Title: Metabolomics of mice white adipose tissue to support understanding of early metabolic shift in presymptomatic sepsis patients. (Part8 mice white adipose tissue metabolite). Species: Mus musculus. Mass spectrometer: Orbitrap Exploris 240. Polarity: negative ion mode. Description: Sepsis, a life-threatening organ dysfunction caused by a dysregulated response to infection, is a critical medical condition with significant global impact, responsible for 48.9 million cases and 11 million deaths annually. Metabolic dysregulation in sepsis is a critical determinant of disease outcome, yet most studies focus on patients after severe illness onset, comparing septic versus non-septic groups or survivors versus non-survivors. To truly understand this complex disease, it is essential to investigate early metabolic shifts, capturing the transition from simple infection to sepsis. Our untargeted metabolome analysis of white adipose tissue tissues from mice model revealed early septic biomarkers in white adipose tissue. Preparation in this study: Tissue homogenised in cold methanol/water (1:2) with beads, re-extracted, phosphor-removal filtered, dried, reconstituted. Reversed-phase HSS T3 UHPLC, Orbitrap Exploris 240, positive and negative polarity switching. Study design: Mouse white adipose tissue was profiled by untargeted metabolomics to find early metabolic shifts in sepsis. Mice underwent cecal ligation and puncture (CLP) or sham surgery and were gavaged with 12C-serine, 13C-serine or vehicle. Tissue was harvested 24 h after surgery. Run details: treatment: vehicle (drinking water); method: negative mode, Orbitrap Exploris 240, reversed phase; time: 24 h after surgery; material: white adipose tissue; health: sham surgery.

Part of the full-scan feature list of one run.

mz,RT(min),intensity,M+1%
136.906,9.00,2.8e4,-
119.033,9.00,2.7e4,-
541.824,9.01,4.0e4,-
320.833,9.01,3.7e4,-
264.889,9.01,3.4e4,-
263.866,9.01,3.3e4,-
611.717,9.01,3.1e4,-
327.831,9.02,4.8e4,-
690.750,9.02,3.7e4,-
227.902,9.02,3.4e4,-
223.951,9.02,3.4e4,-
246.908,9.02,3.3e4,-
468.816,9.02,2.9e4,-
223.901,9.04,8.9e4,-
462.878,9.04,7.7e4,-
308.864,9.04,3.1e4,-
538.826,9.04,2.7e4,-
293.179,9.05,5.6e4,-
318.798,9.05,4.6e4,-
114.949,9.05,3.3e4,-
390.872,9.05,3.2e4,-
573.789,9.05,2.7e4,-
492.166,9.06,5.0e4,-
398.887,9.06,3.0e4,-
418.130,9.07,1.4e5,-
398.072,9.07,1.1e5,-
400.069,9.07,7.4e4,-
151.884,9.07,6.7e4,-
489.174,9.07,5.9e4,-
101.981,9.07,4.1e4,-
431.107,9.07,3.7e4,-
403.849,9.07,3.5e4,-
421.188,9.08,6.3e4,-
464.803,9.08,4.7e4,-
463.889,9.08,4.1e4,-
480.140,9.08,3.9e4,-
514.148,9.09,1.4e5,-
482.138,9.09,1.2e5,-
550.126,9.09,8.2e4,-
417.208,9.09,5.8e4,-
